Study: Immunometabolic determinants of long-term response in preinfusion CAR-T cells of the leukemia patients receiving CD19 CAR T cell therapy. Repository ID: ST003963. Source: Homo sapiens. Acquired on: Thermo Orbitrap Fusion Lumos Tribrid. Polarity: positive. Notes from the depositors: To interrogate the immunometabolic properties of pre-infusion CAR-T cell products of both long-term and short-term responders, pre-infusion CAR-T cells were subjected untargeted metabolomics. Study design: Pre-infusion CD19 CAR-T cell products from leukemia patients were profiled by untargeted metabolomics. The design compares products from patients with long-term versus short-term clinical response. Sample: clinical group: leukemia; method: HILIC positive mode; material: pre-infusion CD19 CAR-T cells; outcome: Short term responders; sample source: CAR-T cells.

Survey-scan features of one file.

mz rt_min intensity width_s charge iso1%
264.1595 6.31 1.7e5 41 - -
310.1682 6.31 1.4e5 39 - -
327.0083 6.31 1.3e5 143 - -
507.0980 6.31 9.6e4 3 - -
288.0875 6.32 3.1e5 10 - -
255.0079 6.32 1.3e5 8 - -
340.0789 6.32 8.8e4 5 - -
83.0603 6.33 6.5e5 8 - -
559.1064 6.33 2.2e5 6 - -
443.0053 6.33 1.7e5 8 - -
330.0981 6.33 1.4e5 8 - -
537.1246 6.33 1.2e5 5 - -
366.0083 6.33 1.1e5 4 - -
315.0873 6.33 1.0e5 8 - -
305.0845 6.33 8.9e4 30 - -
86.0964 6.34 5.4e5 19 - -
276.9898 6.34 5.3e5 10 - -
196.0459 6.34 4.2e5 4 - -
210.0737 6.34 3.9e5 5 - -
145.0972 6.34 2.6e5 48 - -
473.0314 6.34 2.2e5 6 - -
123.0804 6.34 1.8e5 24 - -
278.9868 6.34 1.8e5 10 - -
457.1614 6.34 1.7e5 7 - -
370.1057 6.34 1.6e5 4 - -
348.1240 6.34 1.5e5 4 - -
611.1146 6.34 1.1e5 5 - -
199.0535 6.34 9.5e4 4 - -
318.9564 6.34 8.8e4 6 - -
170.0811 6.34 7.8e5 11 1 9
428.0976 6.34 6.8e5 6 1 10
430.1616 6.34 5.8e5 9 1 21
384.1337 6.34 5.7e5 4 - -
152.0707 6.34 3.1e5 13 - -
429.0679 6.34 2.8e5 5 - -
581.0885 6.34 2.2e5 6 - -
316.0824 6.34 1.6e5 13 - -
486.0561 6.34 1.6e5 7 - -
589.1328 6.34 1.6e5 4 - -
178.2848 6.34 1.6e5 4 - -
124.0757 6.34 1.4e5 24 - -
567.1508 6.34 1.3e5 3 - -
218.0278 6.34 1.2e5 7 - -
251.9697 6.34 1.2e5 6 - -
379.1283 6.34 1.1e5 4 - -
602.1574 6.34 1.1e5 4 - -
431.0651 6.34 1.1e5 4 - -
97.0647 6.34 1.1e5 41 - -
213.0231 6.34 9.6e4 5 - -
624.1394 6.34 9.5e4 3 - -
331.0243 6.34 8.7e4 5 - -
456.0871 6.34 8.5e4 5 - -
96.0807 6.34 8.2e4 8 - -
214.0451 6.35 7.1e5 10 1 9
406.1156 6.35 7.0e5 6 1 9
386.1242 6.35 3.4e5 9 1 19
144.0478 6.35 2.2e5 3 - -
329.1572 6.35 1.3e5 13 - -
292.0115 6.35 1.2e5 9 - -
392.0878 6.35 1.0e5 5 - -
145.1085 6.35 9.9e4 7 - -
224.0950 6.35 9.7e4 5 - -
362.0609 6.35 8.8e4 6 - -
274.2741 6.35 8.4e4 32 - -
205.0682 6.36 6.3e5 7 1 7
106.0862 6.36 5.1e5 10 - -
122.0713 6.36 4.9e5 4 - -
186.1602 6.36 3.6e5 4 - -
220.1809 6.36 1.7e5 4 - -
282.0268 6.36 1.6e5 7 - -
501.1984 6.36 1.3e5 8 - -
414.1348 6.36 1.2e5 6 - -
224.1986 6.36 1.1e5 10 - -
140.1182 6.37 5.5e5 3 - -
308.0427 6.37 1.1e5 5 - -
176.0658 6.37 1.1e5 5 - -
594.1130 6.37 9.4e4 6 - -
354.1074 6.37 9.2e4 8 - -
572.1307 6.37 9.1e4 6 - -
470.0242 6.37 8.6e4 7 - -
84.0807 6.37 8.2e4 22 - -
398.0711 6.38 3.8e5 10 1 15
112.0617 6.38 3.3e5 4 - -
376.0893 6.38 2.1e5 8 1 14
100.0869 6.39 6.9e5 13 - -
217.1047 6.40 3.9e5 23 - -
301.0343 6.40 3.0e5 5 - -
304.0089 6.40 1.7e5 9 - -
351.0015 6.40 1.2e5 5 - -
173.0784 6.40 1.1e5 18 - -
246.9635 6.41 2.0e5 6 - -
314.0588 6.41 1.9e5 6 - -
244.9541 6.41 1.2e5 5 - -
334.9486 6.41 1.0e5 10 - -
456.0299 6.41 8.7e4 8 - -
280.9542 6.42 8.8e4 6 - -
262.9815 6.43 1.9e5 6 - -
374.9918 6.43 8.8e4 7 - -
232.0558 6.44 7.6e5 10 1 9
290.0144 6.44 3.5e5 10 1 11
317.0333 6.44 3.1e5 7 - -
268.0324 6.44 2.2e5 10 - -
419.1402 6.44 1.3e5 9 - -
295.0514 6.44 1.1e5 7 - -
349.9699 6.44 1.0e5 8 - -
272.0038 6.44 8.7e4 8 - -
270.0295 6.44 8.4e4 10 - -
441.1220 6.45 2.1e5 9 - -
180.9785 6.45 2.1e5 6 - -
347.9729 6.45 1.5e5 10 - -
165.0509 6.45 1.2e5 8 - -
200.0231 6.45 1.1e5 6 - -
128.9535 6.45 8.6e4 5 - -
181.0285 6.46 4.7e5 8 1 8
331.9809 6.46 1.1e5 8 - -
225.2075 6.46 9.8e4 14 - -
199.0012 6.47 8.4e5 7 1 5
83.0603 6.47 6.8e5 16 - -
140.0018 6.47 6.6e5 8 - -
115.0865 6.47 6.5e5 12 - -
139.9878 6.47 1.5e5 7 - -
157.9746 6.47 1.5e5 9 - -
97.0760 6.48 4.3e5 3 - -
167.0485 6.48 2.5e5 7 - -
235.0052 6.48 2.1e5 2 - -
158.0124 6.48 1.8e5 7 - -
305.9885 6.48 1.5e5 2 - -
330.0327 6.48 1.1e5 4 - -
204.9787 6.48 9.3e4 2 - -
284.9724 6.49 3.1e5 3 - -
213.0231 6.49 3.1e5 2 - -
248.0296 6.49 3.1e5 3 - -
194.1176 6.49 1.7e5 13 - -
182.9969 6.49 1.5e5 2 - -
96.9217 6.49 1.4e5 3 - -
205.0043 6.49 1.1e5 10 - -
202.9692 6.50 5.9e5 3 - -
250.9791 6.50 3.2e5 3 - -
160.9013 6.50 1.9e5 3 - -
346.0066 6.50 1.8e5 3 - -
296.9280 6.50 1.3e5 3 - -
84.9112 6.50 1.1e5 4 - -
131.1178 6.50 8.3e5 8 - -
264.0036 6.50 7.3e5 9 1 12
233.0788 6.50 3.8e5 10 - -
302.9445 6.50 1.9e5 5 - -
348.9560 6.50 1.4e5 2 - -
327.1207 6.50 1.3e5 9 - -
376.9313 6.50 1.3e5 10 - -
400.9214 6.50 1.3e5 2 - -
230.9955 6.50 1.3e5 6 - -
274.9209 6.50 9.3e4 2 - -
339.1206 6.50 8.9e4 2 - -
372.8426 6.50 8.7e4 2 - -
228.9973 6.51 8.3e5 6 - -
266.9530 6.51 7.9e5 6 - -
375.0984 6.51 7.1e5 4 1 21
398.9233 6.51 5.6e5 3 - -
446.1356 6.51 5.4e5 3 1 20
198.9708 6.51 4.3e5 6 - -
496.9002 6.51 3.6e5 7 - -
292.8759 6.51 3.4e5 9 - -
120.9662 6.51 2.4e5 4 - -
594.8770 6.51 2.0e5 6 - -
294.8734 6.51 1.8e5 8 - -
268.9512 6.51 1.7e5 6 - -
304.0616 6.51 1.5e5 7 - -
386.8170 6.51 1.4e5 6 - -
473.1354 6.51 1.1e5 6 - -
332.0562 6.51 1.0e5 3 - -
356.8553 6.51 1.0e5 2 - -
238.9249 6.51 8.7e4 2 - -
361.9806 6.52 6.2e5 6 - -
364.9300 6.52 4.2e5 5 - -
236.9266 6.52 3.8e5 6 - -
402.0980 6.52 2.6e5 7 - -
459.9576 6.52 2.3e5 5 - -
365.9206 6.52 1.9e5 8 - -
363.9788 6.52 1.6e5 6 - -
418.8938 6.52 1.5e5 5 - -
164.9351 6.52 1.4e5 5 - -
586.8078 6.52 1.3e5 5 - -
245.9931 6.52 1.3e5 8 - -
557.9345 6.52 1.1e5 5 - -
490.8276 6.52 1.0e5 7 - -
588.8050 6.52 8.2e4 5 - -
317.9239 6.53 7.1e5 6 - -
178.2829 6.53 4.7e5 4 - -
136.9339 6.53 4.4e5 5 - -
240.1724 6.53 3.5e5 7 - -
165.9303 6.53 2.9e5 6 - -
462.9072 6.53 2.5e5 4 - -
470.8062 6.53 1.9e5 5 - -
320.9165 6.53 1.8e5 6 - -
614.8485 6.53 1.6e5 5 - -
433.8461 6.53 1.4e5 5 - -
508.7996 6.53 1.4e5 4 - -
225.9702 6.53 1.3e5 7 - -
560.8840 6.53 1.2e5 5 - -
194.9457 6.53 1.1e5 5 - -
490.8833 6.53 1.1e5 6 - -
371.1012 6.53 9.2e4 27 - -
544.1729 6.53 8.8e4 2 - -
504.8038 6.54 6.1e5 5 - -
602.7808 6.54 5.2e5 4 - -
506.8014 6.54 4.7e5 5 - -
178.8735 6.54 3.6e5 6 - -
604.7789 6.54 3.4e5 4 - -
728.7991 6.54 3.0e5 4 - -
320.8769 6.54 2.3e5 4 - -
83.2228 6.54 2.0e5 4 - -
243.0014 6.54 1.8e5 7 - -
702.7553 6.54 1.7e5 4 - -
83.2243 6.54 1.6e5 4 - -
531.8245 6.54 1.4e5 4 - -
366.9278 6.54 1.4e5 5 - -
486.8372 6.54 1.3e5 4 - -
412.8761 6.54 1.2e5 6 - -
122.9245 6.54 1.1e5 5 - -
206.9821 6.54 1.1e5 6 - -
632.8220 6.54 9.9e4 4 - -
390.8530 6.54 8.2e4 7 - -
318.8787 6.55 6.0e5 4 - -
79.9896 6.55 2.4e5 6 - -
152.9352 6.55 1.6e5 5 - -
166.9506 6.55 1.5e5 5 - -
192.9664 6.55 1.5e5 5 - -
514.8326 6.55 1.4e5 4 - -
202.0887 6.55 1.3e5 5 - -
606.7770 6.55 1.2e5 4 - -
201.0696 6.55 1.1e5 4 - -
357.1310 6.55 1.1e5 9 - -
410.8221 6.55 1.1e5 2 - -
416.8560 6.55 9.6e4 3 - -
202.0919 6.55 8.5e4 5 - -
140.9363 6.56 5.3e5 5 - -
406.8270 6.56 5.0e5 5 - -
290.8838 6.56 5.0e5 6 - -
708.8281 6.56 4.5e5 5 - -
415.9010 6.56 4.4e5 5 - -
94.9295 6.56 4.3e5 8 - -
408.8248 6.56 3.4e5 5 - -
312.8455 6.56 3.2e5 5 - -
710.8264 6.56 3.0e5 4 - -
237.8916 6.56 2.8e5 7 - -
220.9016 6.56 2.6e5 5 - -
116.8908 6.56 2.5e5 5 - -
335.8687 6.56 1.9e5 6 - -
319.9220 6.56 1.8e5 5 - -
374.8273 6.56 1.8e5 5 - -
700.7578 6.56 1.6e5 4 - -
488.8314 6.56 1.4e5 6 - -
212.8700 6.56 1.4e5 5 - -
666.7600 6.56 1.4e5 4 - -
330.7882 6.56 1.3e5 5 - -
189.0524 6.56 1.2e5 9 - -
417.8988 6.56 1.2e5 5 - -
77.9262 6.56 1.1e5 5 - -
192.9067 6.56 1.0e5 5 - -
190.9257 6.56 9.4e4 5 - -
692.8555 6.56 9.3e4 5 - -
277.1049 6.56 8.2e4 10 - -
239.8897 6.56 8.2e4 6 - -
778.7228 6.56 8.1e4 4 - -
392.9065 6.57 4.6e5 7 - -
372.8293 6.57 4.5e5 5 - -
294.9296 6.57 4.0e5 9 - -
139.9146 6.57 3.6e5 13 - -
513.8778 6.57 3.1e5 5 - -
210.8727 6.57 2.8e5 5 - -
232.8111 6.57 2.0e5 9 - -
212.8519 6.57 2.0e5 8 - -
484.7940 6.57 1.8e5 6 - -
410.8791 6.57 1.6e5 7 - -
222.9769 6.57 1.1e5 6 - -
109.9166 6.57 1.0e5 5 - -
544.7600 6.57 1.0e5 3 - -
582.7710 6.57 8.6e4 5 - -
312.9023 6.58 3.5e5 8 - -
314.8982 6.58 1.7e5 7 - -
394.9047 6.58 1.3e5 8 - -
242.0789 6.58 1.2e5 3 - -
190.0033 6.58 9.3e4 7 - -
447.1388 6.58 8.4e4 3 - -
195.0531 6.59 3.0e5 3 - -
345.1308 6.59 1.8e5 5 - -
385.1624 6.59 1.1e5 8 - -
203.2231 6.60 1.3e5 10 - -
274.9098 6.60 1.2e5 9 - -
196.9524 6.60 1.0e5 11 - -
319.8949 6.60 8.7e4 3 - -
356.8553 6.60 8.3e4 3 - -
87.0916 6.61 4.0e5 9 - -
202.9692 6.61 3.6e5 5 - -
296.9281 6.61 1.3e5 6 - -
274.9208 6.61 1.2e5 4 - -
250.9791 6.61 1.0e5 4 - -
372.8430 6.61 9.9e4 3 - -
348.8069 6.61 9.3e4 3 - -
284.9724 6.62 1.5e5 5 - -
346.0066 6.62 1.2e5 6 - -
160.9013 6.63 2.3e5 6 - -
194.8549 6.63 1.4e5 13 - -
176.1394 6.63 1.2e5 9 - -
278.9550 6.63 1.1e5 7 - -
178.1227 6.63 9.4e4 20 - -
87.0916 6.64 4.0e5 4 - -
90.0913 6.64 2.9e5 28 - -
684.2027 6.64 9.4e4 19 1 51
157.0971 6.66 6.1e5 6 1 9
200.9967 6.66 4.2e5 15 - -
129.1022 6.66 3.5e5 57 - -
126.1364 6.66 2.5e5 4 - -
106.0862 6.66 2.0e5 11 - -
114.1106 6.66 1.2e5 18 - -
194.1176 6.66 1.7e5 15 - -
175.0012 6.66 8.8e4 13 - -
131.1178 6.67 8.7e5 6 - -
324.1838 6.67 1.0e5 14 - -
140.0018 6.68 7.5e5 15 - -
181.0285 6.68 5.9e5 15 - -
86.0600 6.68 1.3e5 20 - -
248.0296 6.69 2.2e5 8 - -
96.9217 6.69 2.0e5 9 - -
139.9878 6.69 1.8e5 13 - -
158.0124 6.70 2.1e5 15 - -
264.1595 6.70 1.6e5 17 - -
165.0509 6.70 1.5e5 14 - -
138.0913 6.70 1.4e5 19 - -
274.2741 6.70 8.2e4 17 - -
130.1590 6.71 8.3e5 6 1 12
97.0759 6.71 4.4e5 6 - -
125.1074 6.71 3.0e5 19 - -
145.1336 6.71 2.1e5 22 - -
305.9884 6.71 9.1e4 7 - -
392.2463 6.71 9.0e4 18 - -
189.1234 6.71 8.6e4 20 - -
141.9833 6.71 8.1e4 9 - -
115.0865 6.72 7.2e5 23 - -
87.0916 6.72 4.0e5 3 - -
195.1227 6.72 2.4e5 18 - -
157.9746 6.72 2.2e5 13 - -
151.0965 6.72 1.2e5 19 - -
158.1539 6.72 1.1e5 18 - -
211.0123 6.72 8.6e4 12 - -
83.0603 6.74 7.2e5 5 - -
129.1022 6.74 3.5e5 15 - -
144.9275 6.74 1.1e5 10 - -
199.9991 6.74 1.0e5 14 - -
96.0443 6.74 3.2e5 45 - -
91.0502 6.74 1.3e5 9 - -
202.0483 6.74 1.1e5 9 - -
330.0328 6.74 9.0e4 15 - -
260.9280 6.74 8.8e4 8 - -
102.1277 6.74 8.3e4 19 - -
122.0812 6.76 5.6e5 7 - -
90.0913 6.76 3.6e5 16 - -
104.9923 6.77 6.9e5 12 - -
104.0706 6.77 3.1e5 21 - -
262.9815 6.77 1.5e5 10 - -
126.0549 6.77 1.1e5 78 - -
97.0647 6.77 8.5e4 18 - -
87.0916 6.78 4.3e5 5 1 6
125.1302 6.78 3.2e5 4 - -
180.9785 6.78 2.0e5 11 - -
268.0774 6.78 8.6e4 6 - -
81.1342 6.79 4.5e5 4 - -
162.9069 6.79 1.6e5 10 - -
554.9053 6.79 1.3e5 15 - -
141.0658 6.79 1.1e5 19 - -
328.0896 6.80 1.1e5 6 - -
264.0593 6.80 9.7e4 7 - -
571.9320 6.80 8.5e4 11 - -
83.0603 6.81 6.5e5 4 1 8
359.1246 6.81 6.1e5 12 - -
430.1617 6.81 4.5e5 9 1 20
152.0473 6.81 2.4e5 17 - -
537.8790 6.81 2.1e5 12 - -
200.0231 6.81 2.0e5 15 - -
210.9931 6.81 1.6e5 16 - -
244.0729 6.81 1.6e5 4 - -
124.0757 6.81 1.1e5 20 - -
229.0039 6.81 9.3e4 16 - -
94.0651 6.81 9.0e4 19 - -
242.0774 6.82 3.8e5 4 - -
187.1442 6.82 3.3e5 4 - -
228.0198 6.82 2.6e5 15 - -
100.0756 6.82 2.0e5 14 - -
329.1676 6.82 2.0e5 4 - -
295.0959 6.82 1.1e5 4 - -
408.1798 6.82 1.1e5 16 1 29
114.0913 6.82 1.0e5 16 - -
251.9698 6.82 8.8e4 6 - -
186.0744 6.83 6.0e5 8 - -
252.0197 6.83 3.8e5 16 - -
317.2116 6.83 3.3e5 4 - -
98.0712 6.83 1.7e5 4 - -
217.0448 6.83 1.5e5 3 - -
290.0144 6.83 1.3e5 10 - -
178.2857 6.83 9.9e4 4 - -
